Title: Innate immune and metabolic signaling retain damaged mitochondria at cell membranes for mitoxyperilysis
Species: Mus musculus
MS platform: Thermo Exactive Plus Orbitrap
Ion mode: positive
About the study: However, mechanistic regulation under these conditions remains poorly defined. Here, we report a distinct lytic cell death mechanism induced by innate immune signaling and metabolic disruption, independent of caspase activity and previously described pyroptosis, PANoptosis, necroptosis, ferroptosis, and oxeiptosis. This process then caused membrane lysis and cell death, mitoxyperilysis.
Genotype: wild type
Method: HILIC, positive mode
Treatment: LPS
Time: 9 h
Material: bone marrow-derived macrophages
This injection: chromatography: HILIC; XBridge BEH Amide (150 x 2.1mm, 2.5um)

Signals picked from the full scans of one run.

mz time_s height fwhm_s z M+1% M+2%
616.0472 249 9.6e5 13 3 96 -
391.7442 249 7.8e5 9 - - -
462.2881 249 7.5e5 9 - - -
462.5390 249 7.0e5 11 - - -
391.4933 249 6.3e5 11 - - -
125.0958 249 4.9e5 22 - - -
323.2053 249 4.9e5 11 - - -
153.1272 249 4.4e5 18 - - -
140.0579 249 2.9e5 36 - - -
203.1427 249 2.6e5 22 - - -
518.4533 249 2.5e5 11 - - -
151.1228 249 2.5e5 34 - - -
129.0908 249 2.4e5 54 - - -
320.3050 249 2.4e5 52 - - -
288.2160 249 2.3e5 16 - - -
237.1479 251 2.5e6 9 - - -
301.1611 251 2.0e6 16 1 16 -
219.1375 251 4.7e5 9 - - -
710.4399 251 4.3e5 9 3 119 -
496.4199 251 3.6e5 9 - - -
133.1010 251 2.7e5 34 - - -
304.2109 251 2.6e5 13 - - -
302.2315 251 2.6e5 11 - - -
129.1465 251 2.2e5 60 - - -
220.1458 253 3.2e6 20 - - -
352.2682 253 3.1e6 9 - - -
282.1902 253 1.5e6 18 - - -
329.1922 253 1.3e6 9 - - -
287.1456 253 7.8e5 18 - - -
265.2001 253 7.5e5 18 - - -
289.2000 253 6.1e5 9 - - -
482.4042 253 5.9e5 9 - - -
318.2264 253 5.4e5 11 - - -
127.0752 253 5.3e5 11 - - -
183.1378 253 4.2e5 43 - - -
264.1718 253 3.8e5 9 - - -
169.1221 253 3.0e5 38 - - -
197.1533 253 3.0e5 36 - - -
229.1429 253 2.4e5 11 - - -
74.0600 255 2.3e6 11 - - -
161.1170 255 6.8e5 16 - - -
310.2578 255 5.0e5 16 - - -
207.1376 255 4.8e5 18 - - -
295.1893 255 4.5e5 11 - - -
111.1167 255 3.8e5 52 - - -
85.0647 255 2.9e5 72 - - -
193.1221 255 2.6e5 29 - - -
166.1462 255 2.4e5 47 - - -
141.1273 255 2.4e5 31 - - -
213.1481 255 2.4e5 31 - - -
142.0973 255 2.1e5 27 - - -
207.1224 258 3.1e6 9 - - -
229.1541 258 1.6e6 9 - - -
224.1487 258 1.1e6 9 - - -
229.1041 258 9.0e5 9 - - -
103.0752 258 6.0e5 18 - - -
189.1117 258 4.0e5 9 - - -
223.1689 258 3.8e5 40 - - -
73.0284 258 3.5e5 22 - - -
184.1330 258 3.1e5 22 - - -
153.0909 258 3.0e5 43 - - -
163.1479 258 2.2e5 58 - - -
154.1224 260 1.9e6 9 - - -
187.0962 260 1.4e6 9 - - -
112.1119 260 7.9e5 11 - - -
149.0595 260 6.5e5 9 - - -
322.2577 260 5.6e5 13 - - -
320.2420 260 4.1e5 14 - - -
171.1013 260 2.4e5 27 - - -
97.1011 260 2.4e5 72 - - -
134.0963 260 2.1e5 175 - - -
169.0851 260 2.0e5 45 - - -
102.0548 262 8.9e5 7 - - -
127.1115 262 8.7e5 11 - - -
251.1482 262 8.1e5 11 - - -
302.1952 262 6.5e5 11 - - -
526.4305 262 4.6e5 9 - - -
320.2056 262 3.7e5 13 - - -
330.2264 262 3.2e5 9 - - -
237.1844 262 2.3e5 40 - - -
159.1166 262 2.3e5 16 - - -
540.4464 262 2.2e5 9 - - -
460.2533 264 2.2e6 11 - - -
338.2526 264 2.1e6 9 - - -
119.0852 264 1.5e6 11 - - -
97.0647 264 1.5e6 16 - - -
199.1326 264 1.1e6 9 - - -
121.1011 264 1.1e6 22 - - -
348.2369 264 9.8e5 14 - - -
215.1274 264 9.8e5 14 - - -
164.1069 264 9.1e5 13 - - -
181.1221 264 8.4e5 16 - - -
278.1954 264 7.1e5 9 - - -
137.0960 264 6.6e5 25 - - -
376.2681 264 5.9e5 18 - - -
125.0958 264 5.8e5 25 - - -
268.1746 264 3.5e5 13 - - -
233.1167 264 3.3e5 13 - - -
69.0699 264 3.2e5 52 - - -
631.0572 264 3.0e5 11 - - -
221.1531 264 2.9e5 16 - - -
73.0648 264 2.8e5 34 - - -
139.0752 264 2.6e5 20 - - -
200.1642 264 2.5e5 11 - - -
392.2631 264 2.3e5 22 - - -
241.1781 264 2.2e5 16 - - -
448.2893 264 2.2e5 22 - - -
209.1937 264 2.1e5 20 - - -
208.1541 267 3.2e6 9 - - -
158.0963 267 1.3e6 9 - - -
173.1170 267 1.1e6 13 - - -
207.1588 267 8.2e5 7 - - -
196.1694 267 6.8e5 16 - - -
298.2003 267 6.1e5 11 - - -
133.0858 267 5.9e5 13 - - -
252.2163 267 5.2e5 16 - - -
167.1065 267 4.9e5 14 - - -
157.0858 267 3.3e5 25 - - -
269.1377 267 2.6e5 67 - - -
250.2270 267 2.4e5 20 - - -
200.2007 267 2.2e5 51 - - -
181.1585 267 2.0e5 9 - - -
388.2682 267 2.0e5 40 - - -
217.1430 271 2.4e6 9 - - -
379.2265 271 4.1e5 13 - - -
229.1905 271 2.7e5 29 - - -
282.2532 271 2.3e5 31 - - -
257.1353 273 2.7e6 9 - - -
672.4301 273 4.7e5 16 3 95 -
336.2369 273 4.2e5 16 - - -
123.1164 273 3.9e5 27 - - -
334.2213 273 2.7e5 11 - - -
61.0479 273 2.1e5 25 - - -
223.1017 276 2.3e6 11 - - -
474.2684 276 1.8e6 11 1 25 -
578.0377 276 1.4e6 18 3 142 -
433.7801 276 1.3e6 9 2 50 -
434.0309 276 1.3e6 9 - - -
384.2944 276 1.2e6 9 - - -
301.2112 276 9.1e5 9 - - -
866.5514 276 7.5e5 11 2 93 -
367.2678 276 6.4e5 13 - - -
504.5750 276 6.3e5 9 2 43 -
504.8257 276 5.0e5 16 - - -
347.2254 276 4.7e5 13 - - -
404.0615 276 3.6e5 13 - - -
213.2150 276 2.4e5 29 - - -
316.2736 276 2.1e5 29 - - -
483.6455 278 3.0e6 9 3 82 -
362.9854 278 2.1e6 9 - - -
724.9634 278 1.7e6 16 2 71 -
363.2364 278 1.1e6 9 - - -
83.0239 278 6.6e5 20 - - -
290.7907 278 4.0e5 13 - - -
109.0760 278 3.3e5 143 - - -
531.9945 278 3.1e5 13 - - -
86.0599 278 2.5e5 16 - - -
389.2527 280 3.2e6 9 3 77 -
583.3754 280 2.7e6 9 2 68 -
176.1055 280 1.1e6 9 - - -
292.1913 280 9.1e5 11 - - -
330.2264 280 8.8e5 9 - - -
292.4421 280 6.3e5 13 - - -
437.2666 280 5.9e5 13 3 103 -
312.2887 280 4.0e5 40 - - -
393.7538 280 2.7e5 13 - - -
527.3110 282 3.2e6 9 1 38 -
135.0801 282 3.1e6 11 - - -
530.3105 282 3.1e6 9 1 31 -
437.1924 282 2.2e6 11 1 32 -
473.2636 282 2.0e6 11 - - -
581.3571 282 1.5e6 11 1 30 -
428.2420 282 1.4e6 9 - - -
555.3414 282 1.2e6 11 - - -
233.1742 282 1.0e6 13 - - -
252.1652 282 1.0e6 11 - - -
456.2735 282 1.0e6 9 - - -
397.1998 282 9.6e5 9 - - -
295.1167 282 8.9e5 9 - - -
324.2734 282 7.9e5 11 - - -
513.8083 282 7.8e5 13 - - -
882.5649 282 7.7e5 9 1 47 -
571.3363 282 6.5e5 9 - - -
503.3239 282 6.4e5 11 - - -
596.3682 282 6.0e5 11 - - -
413.1948 282 5.7e5 9 - - -
502.2791 282 5.6e5 9 - - -
553.3268 282 5.6e5 9 - - -
342.8741 282 5.5e5 11 - - -
382.3152 282 5.2e5 9 - - -
498.3206 282 4.6e5 13 - - -
91.6219 282 3.8e5 22 - - -
267.2423 282 2.1e5 29 - - -
222.1696 284 2.3e6 9 - - -
177.1119 284 2.1e6 9 - - -
199.0939 284 1.2e6 9 - - -
128.1068 284 1.0e6 13 - - -
193.1433 284 9.8e5 11 - - -
135.1014 284 8.9e5 9 - - -
266.2584 284 5.3e5 107 - - -
347.4261 284 4.7e5 13 - - -
383.1843 284 3.9e5 9 - - -
107.0854 284 2.7e5 31 - - -
223.0633 284 2.5e5 11 - - -
358.2577 287 3.2e6 9 1 21 -
138.0912 287 1.4e6 9 - - -
294.1902 287 1.1e6 9 - - -
372.2186 287 9.2e5 11 - - -
428.3207 287 5.8e5 9 - - -
403.9280 287 5.3e5 11 3 109 -
111.0667 287 4.2e5 33 - - -
605.3888 287 3.5e5 11 - - -
168.1495 287 2.6e5 213 - - -
360.2369 289 3.2e6 9 - - -
463.7999 289 7.1e5 22 2 45 -
120.0807 289 5.8e5 18 - - -
336.2370 289 3.7e5 13 - - -
655.8975 289 3.2e5 13 - - -
172.1887 289 2.0e5 20 - - -
125.0821 291 2.8e6 11 - - -
112.0504 291 2.6e6 18 - - -
107.0603 291 2.1e6 18 - - -
460.2531 291 1.4e6 7 - - -
266.1954 291 1.3e6 9 - - -
94.0525 291 9.8e5 18 - - -
113.0708 291 8.8e5 22 - - -
126.0660 291 8.5e5 20 - - -
112.0630 291 4.4e5 20 - - -
190.1085 291 3.2e5 11 - - -
141.0850 291 3.1e5 18 - - -
273.2693 291 2.7e5 20 - - -
90.0630 291 2.6e5 18 - - -
66.0339 291 2.4e5 13 - - -
176.1054 293 3.1e6 9 - - -
158.1538 293 2.0e6 16 - - -
170.1537 293 1.3e6 69 - - -
201.1595 293 6.3e5 11 - - -
370.2787 293 4.5e5 11 - - -
140.0579 293 3.9e5 13 - - -
180.0958 293 3.9e5 11 - - -
134.0711 293 3.8e5 18 - - -
270.2500 293 2.9e5 13 - - -
282.1804 293 2.8e5 36 - - -
160.0742 293 2.4e5 9 - - -
97.0395 293 2.2e5 45 - - -
244.1901 296 2.4e6 9 - - -
456.7921 296 1.4e6 13 - - -
322.2106 296 8.8e5 11 - - -
540.0280 296 7.2e5 13 3 57 -
394.2787 296 5.8e5 16 - - -
398.3100 296 4.4e5 9 - - -
809.5362 296 3.0e5 11 2 101 -
183.1620 296 2.5e5 29 - - -
134.0963 296 2.4e5 20 - - -
215.1273 296 2.1e5 9 - - -
209.1533 296 2.1e5 16 - - -
320.3050 296 2.0e5 25 - - -
86.0963 298 2.8e6 11 - - -
445.6349 298 2.5e6 9 3 94 -
164.0737 298 2.4e6 7 - - -
358.2577 298 1.7e6 9 - - -
243.1697 298 1.2e6 20 - - -
334.4777 298 1.1e6 7 - - -
213.1594 298 1.0e6 9 - - -
668.4498 298 1.0e6 7 - - -
215.1386 298 4.3e5 9 - - -
108.0806 298 3.1e5 27 - - -
329.1568 298 2.5e5 16 - - -
125.0856 298 2.1e5 22 - - -
87.0552 298 2.0e5 13 - - -
156.0766 300 1.1e6 38 - - -
124.0505 300 1.1e6 9 - - -
380.2632 300 9.5e5 13 - - -
138.1024 300 8.0e5 22 - - -
271.1534 300 6.8e5 11 - - -
113.0596 300 6.4e5 18 - - -
79.0290 300 4.8e5 25 - - -
324.2006 300 4.4e5 13 - - -
108.0680 300 3.3e5 13 - - -
380.2995 300 2.4e5 11 - - -
526.3602 302 1.7e6 16 2 78 -
462.2840 302 1.0e6 7 - - -
598.3810 302 6.3e5 18 - - -
368.2995 302 2.9e5 9 - - -
140.1187 302 2.1e5 38 - - -
161.1171 305 3.1e6 13 - - -
312.2371 305 3.0e6 13 1 15 -
69.0699 305 2.6e6 9 - - -
219.1587 305 1.1e6 11 - - -
310.2579 305 6.2e5 9 - - -
230.2110 305 6.1e5 9 - - -
185.1283 307 2.7e6 7 - - -
360.2370 307 2.3e6 24 - - -
127.0864 307 1.5e6 13 - - -
136.1120 307 1.3e6 11 - - -
172.1330 307 8.5e5 7 - - -
102.0912 307 7.2e5 9 - - -
80.0494 307 3.9e5 33 - - -
135.1041 307 3.2e5 31 - - -
272.1849 309 1.8e6 11 - - -
438.3051 309 1.2e6 7 - - -
99.0803 309 1.1e6 9 - - -
158.1174 309 8.4e5 74 - - -
179.1064 309 6.9e5 11 - - -
81.0698 309 5.5e5 103 - - -
187.0940 311 3.2e6 9 - - -
115.0753 311 2.6e6 9 - - -
118.0650 311 2.4e6 9 - - -
165.1120 311 2.3e6 7 - - -
168.1381 311 2.2e6 58 - - -
255.1584 311 2.1e6 11 - - -
99.0440 311 2.0e6 7 - - -
121.1011 311 1.9e6 11 - - -
137.0960 311 1.8e6 9 - - -
138.0913 311 1.8e6 9 - - -
95.0854 311 1.6e6 7 - - -
155.1065 311 1.6e6 7 - - -
138.1277 311 1.5e6 11 - - -
141.0909 311 1.4e6 9 - - -
181.1221 311 1.4e6 9 - - -
111.0803 311 1.4e6 16 - - -
281.1376 311 1.4e6 9 - - -
139.1117 311 1.4e6 13 - - -
195.1378 311 1.3e6 7 - - -
155.1177 311 1.2e6 11 - - -
213.1482 311 1.1e6 7 - - -
127.1229 311 1.0e6 42 - - -
225.2321 311 1.0e6 40 - - -
109.1011 311 1.0e6 11 - - -
430.1931 311 1.0e6 11 - - -
206.1649 311 9.9e5 40 - - -
194.1537 311 7.4e5 60 - - -
100.0756 311 6.9e5 13 - - -
255.2060 311 5.1e5 29 - - -
224.1754 311 4.5e5 34 - - -
260.1673 313 3.2e6 7 - - -
246.1517 313 3.1e6 7 - - -
129.0545 313 3.0e6 13 - - -
171.1854 313 2.9e6 36 1 14 -
166.1225 313 2.8e6 25 - - -
184.1807 313 2.5e6 29 - - -
253.2380 313 2.5e6 34 - - -
137.1073 313 2.4e6 31 - - -
264.2427 313 2.2e6 34 1 20 -
372.2921 313 2.1e6 7 - - -
119.0855 313 2.0e6 9 - - -
300.1684 313 2.0e6 9 - - -
140.1069 313 2.0e6 47 - - -
133.0859 313 1.8e6 9 - - -
262.2271 313 1.8e6 25 - - -
115.1229 313 1.7e6 36 - - -
209.1645 313 1.6e6 78 - - -
197.2010 313 1.6e6 27 - - -
219.1852 313 1.6e6 27 - - -
290.2583 313 1.5e6 27 - - -
258.1694 313 1.5e6 11 - - -
247.2163 313 1.4e6 16 - - -
223.2164 313 1.4e6 85 - - -
251.2224 313 1.4e6 20 - - -
199.1566 313 1.3e6 11 - - -
140.1307 313 1.3e6 16 - - -
120.0807 313 1.3e6 11 - - -
234.1960 313 1.2e6 27 - - -
107.0855 313 1.1e6 7 - - -
274.1829 313 1.1e6 7 - - -
186.1963 313 1.1e6 9 - - -
307.2847 313 1.1e6 25 - - -
305.2691 313 1.1e6 27 - - -
266.2584 313 1.0e6 34 - - -
333.3003 313 1.0e6 20 - - -
292.2739 313 9.7e5 38 - - -
252.2064 313 9.4e5 29 - - -
237.1956 313 9.1e5 42 - - -
280.2376 313 8.9e5 22 - - -
148.1119 313 8.7e5 29 - - -
228.2066 313 8.2e5 25 - - -
128.1181 313 7.5e5 36 - - -
288.2426 313 7.4e5 29 - - -
199.2167 313 7.3e5 16 - - -
225.2070 313 6.8e5 36 - - -
181.1698 313 6.8e5 40 - - -
145.6331 313 6.3e5 16 - - -
209.1777 313 6.0e5 40 - - -
156.1494 313 5.9e5 29 - - -
318.2893 313 5.9e5 27 - - -
179.1541 313 5.9e5 31 - - -
176.1432 313 5.7e5 31 - - -
249.2319 313 5.7e5 45 - - -
448.2895 313 5.6e5 20 - - -
331.2846 313 5.6e5 25 - - -
359.3158 313 5.4e5 25 - - -
163.1229 313 5.4e5 34 - - -
316.2738 313 5.3e5 25 - - -
239.2112 313 5.2e5 67 - - -
104.1069 313 4.8e5 29 - - -
235.1800 313 4.7e5 29 - - -
180.1745 313 4.5e5 40 - - -
151.1229 313 4.4e5 40 - - -
114.1277 313 3.7e5 36 - - -
265.2267 313 3.6e5 54 - - -
